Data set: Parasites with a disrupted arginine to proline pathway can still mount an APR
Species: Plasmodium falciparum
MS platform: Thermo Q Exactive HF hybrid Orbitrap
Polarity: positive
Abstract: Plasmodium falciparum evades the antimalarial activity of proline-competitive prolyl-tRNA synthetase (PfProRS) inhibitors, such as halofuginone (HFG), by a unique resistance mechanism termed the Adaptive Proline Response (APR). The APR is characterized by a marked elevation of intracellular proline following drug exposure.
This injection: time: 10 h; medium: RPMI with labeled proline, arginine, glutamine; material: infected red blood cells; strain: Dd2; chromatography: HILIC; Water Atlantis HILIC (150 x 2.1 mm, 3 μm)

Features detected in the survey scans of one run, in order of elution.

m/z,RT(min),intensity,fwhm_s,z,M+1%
100.076,9.64,3.0e6,2,-,-
158.027,9.64,2.2e6,5,-,-
216.085,9.64,1.3e6,31,-,-
199.101,9.64,1.1e6,3,-,-
162.112,9.64,7.8e5,4,-,-
124.087,9.64,7.6e5,3,-,-
140.068,9.64,5.5e5,10,-,-
182.058,9.64,4.7e5,5,-,-
204.123,9.64,4.3e5,2,-,-
144.982,9.64,6.0e5,2,-,-
167.013,9.65,1.6e6,5,-,-
145.105,9.65,1.3e6,3,-,-
199.101,9.65,8.9e5,2,-,-
197.173,9.65,4.4e5,2,-,-
118.071,9.66,1.8e6,3,-,-
187.225,9.67,1.3e6,1,-,-
130.159,9.67,6.9e5,2,-,-
144.982,9.67,6.5e5,5,-,-
156.042,9.67,5.4e5,3,-,-
204.123,9.67,4.0e5,8,-,-
102.128,9.67,8.7e5,4,-,-
162.112,9.67,6.0e5,3,-,-
158.027,9.67,1.9e6,1,-,-
125.986,9.68,3.2e6,4,-,-
100.076,9.69,3.0e6,5,-,-
448.218,9.69,4.0e5,5,1,18
158.027,9.69,2.0e6,5,-,-
294.088,9.71,3.7e6,5,1,12
272.106,9.71,3.6e6,5,1,12
199.189,9.71,5.5e5,3,-,-
104.107,9.71,4.6e5,3,-,-
74.096,9.72,2.5e6,4,-,-
124.087,9.72,8.3e5,7,-,-
135.098,9.72,7.4e5,2,-,-
125.986,9.73,2.9e6,1,-,-
130.159,9.73,7.3e5,3,-,-
102.128,9.74,8.3e5,2,-,-
172.133,9.74,7.6e5,9,-,-
74.096,9.75,2.2e6,2,-,-
141.000,9.75,6.4e5,2,-,-
158.027,9.75,1.9e6,2,-,-
187.225,9.75,1.1e6,2,-,-
156.077,9.76,1.3e6,5,-,-
167.013,9.76,1.3e6,3,-,-
199.188,9.76,6.1e5,6,1,7
100.076,9.77,3.2e6,5,-,-
166.084,9.78,4.7e5,4,-,-
147.113,9.78,8.6e5,4,-,-
102.128,9.79,8.2e5,4,-,-
156.042,9.79,7.0e5,7,-,-
122.071,9.79,6.7e5,1,-,-
172.133,9.79,6.6e5,2,-,-
141.000,9.79,6.4e5,1,-,-
158.027,9.79,1.8e6,1,-,-
122.071,9.80,2.0e6,1,-,-
158.027,9.81,1.7e6,1,-,-
247.166,9.81,8.8e5,38,-,-
144.982,9.81,6.1e5,2,-,-
102.128,9.82,8.6e5,2,-,-
74.096,9.83,2.4e6,3,-,-
144.048,9.83,2.3e6,2,-,-
162.112,9.83,4.1e5,11,-,-
130.159,9.83,7.1e5,8,-,-
197.173,9.83,4.4e5,9,-,-
267.107,9.84,1.7e6,2,-,-
266.108,9.84,4.6e5,5,1,16
187.225,9.85,1.3e6,2,-,-
167.013,9.85,1.3e6,6,-,-
100.076,9.86,3.1e6,2,-,-
141.000,9.86,7.0e5,2,-,-
158.027,9.86,2.0e6,4,-,-
144.982,9.86,6.7e5,2,-,-
102.128,9.87,8.8e5,4,-,-
177.119,9.87,5.7e5,3,-,-
141.000,9.87,6.6e5,1,-,-
147.113,9.88,4.2e5,2,-,-
118.065,9.89,5.4e5,2,-,-
74.096,9.90,2.4e6,3,-,-
144.982,9.90,6.6e5,5,-,-
177.119,9.90,5.1e5,1,-,-
158.027,9.91,2.0e6,4,-,-
141.000,9.91,6.8e5,3,-,-
102.128,9.92,8.2e5,3,-,-
124.087,9.92,7.4e5,1,-,-
118.086,9.92,3.2e6,1,-,-
125.986,9.92,2.7e6,3,-,-
100.076,9.93,3.1e6,2,-,-
118.065,9.93,6.2e5,3,-,-
167.013,9.93,1.1e6,3,-,-
84.960,9.94,9.1e5,7,-,-
118.065,9.94,5.6e5,1,-,-
177.119,9.94,5.2e5,3,-,-
156.077,9.94,4.7e5,3,-,-
100.076,9.95,3.1e6,1,-,-
187.225,9.96,1.3e6,2,-,-
124.087,9.96,7.4e5,3,-,-
197.173,9.96,4.5e5,6,-,-
100.076,9.96,3.1e6,3,-,-
118.086,9.96,3.0e6,2,-,-
102.128,9.96,8.5e5,3,-,-
177.119,9.97,5.0e5,2,-,-
158.027,9.98,2.0e6,1,-,-
216.085,9.98,1.3e6,10,-,-
141.000,9.98,7.0e5,5,-,-
118.086,9.98,2.9e6,3,-,-
172.133,9.98,7.7e5,11,-,-
118.065,9.98,5.5e5,2,-,-
195.088,9.98,4.8e5,24,-,-
194.115,9.98,4.1e5,4,-,-
167.013,9.99,1.1e6,1,-,-
156.042,9.99,5.3e5,16,-,-
172.133,9.99,6.5e5,2,-,-
144.982,10.00,5.3e5,2,-,-
100.076,10.01,3.0e6,1,-,-
125.986,10.01,2.5e6,5,-,-
187.225,10.01,1.5e6,3,-,-
130.159,10.01,7.7e5,6,-,-
118.065,10.01,6.4e5,1,-,-
144.982,10.01,6.1e5,1,-,-
100.076,10.02,2.8e6,2,-,-
141.000,10.02,7.3e5,2,-,-
167.013,10.03,1.0e6,2,-,-
130.159,10.03,7.5e5,2,-,-
192.123,10.03,6.8e5,3,1,11
210.089,10.03,4.5e5,55,-,-
158.027,10.04,2.1e6,4,-,-
141.000,10.04,6.8e5,2,-,-
118.065,10.04,5.8e5,1,-,-
124.087,10.05,7.1e5,2,-,-
187.225,10.05,1.3e6,2,-,-
84.960,10.05,8.4e5,2,1,2
197.173,10.06,4.1e5,3,-,-
74.096,10.07,2.3e6,3,-,-
167.013,10.07,1.2e6,2,-,-
102.128,10.07,8.9e5,3,-,-
141.000,10.07,6.9e5,2,-,-
144.102,10.09,1.1e6,1,-,-
172.133,10.09,7.4e5,1,-,-
223.634,10.09,5.0e5,4,2,27
158.027,10.10,1.8e6,1,-,-
103.123,10.10,4.3e5,4,1,7
216.085,10.11,1.5e6,7,-,-
231.116,10.11,7.6e5,47,-,-
118.065,10.11,6.2e5,4,-,-
244.111,10.11,1.2e6,3,-,-
282.067,10.11,9.1e5,4,1,10
102.128,10.11,8.5e5,1,-,-
100.076,10.14,3.2e6,2,-,-
125.986,10.14,2.5e6,7,-,-
118.086,10.14,2.4e6,1,-,-
74.096,10.14,2.4e6,5,-,-
187.225,10.14,1.6e6,2,-,-
167.013,10.14,1.1e6,6,-,-
144.102,10.14,1.1e6,2,-,-
244.111,10.14,1.1e6,2,1,16
130.159,10.14,7.6e5,2,-,-
118.065,10.14,5.8e5,2,-,-
172.133,10.14,7.5e5,7,-,-
197.173,10.14,4.4e5,4,-,-
158.027,10.17,2.3e6,2,-,-
144.102,10.17,8.4e5,1,-,-
118.065,10.17,6.0e5,7,-,-
141.000,10.17,8.1e5,6,-,-
144.102,10.18,8.3e5,1,-,-
84.960,10.18,8.1e5,5,-,-
216.085,10.18,1.3e6,7,-,-
130.159,10.18,7.1e5,2,-,-
100.076,10.18,3.0e6,1,-,-
74.096,10.19,1.9e6,2,-,-
100.075,10.20,2.9e6,3,-,-
158.027,10.20,1.8e6,1,-,-
130.159,10.20,7.7e5,1,-,-
125.986,10.21,2.3e6,4,-,-
167.013,10.21,1.0e6,3,-,-
102.128,10.21,8.4e5,3,-,-
84.960,10.21,8.0e5,1,-,-
144.982,10.21,6.3e5,11,-,-
158.027,10.21,1.7e6,1,-,-
118.086,10.22,2.3e6,2,-,-
130.159,10.22,7.6e5,4,-,-
84.960,10.23,8.0e5,2,-,-
158.027,10.25,1.7e6,3,-,-
194.115,10.25,4.5e5,5,-,-
197.173,10.25,4.0e5,1,1,10
74.096,10.25,2.2e6,1,-,-
102.128,10.25,8.3e5,5,-,-
118.086,10.26,2.2e6,2,-,-
167.013,10.26,9.5e5,6,-,-
130.159,10.26,8.0e5,4,-,-
118.086,10.27,1.9e6,2,-,-
187.225,10.27,1.2e6,1,-,-
118.086,10.28,2.0e6,2,-,-
158.027,10.28,1.6e6,1,-,-
125.986,10.29,2.0e6,1,-,-
197.173,10.30,4.7e5,2,-,-
118.065,10.30,6.1e5,1,-,-
144.102,10.30,4.2e5,2,-,-
124.087,10.31,6.9e5,4,-,-
158.027,10.32,1.9e6,4,-,-
74.096,10.32,2.2e6,3,-,-
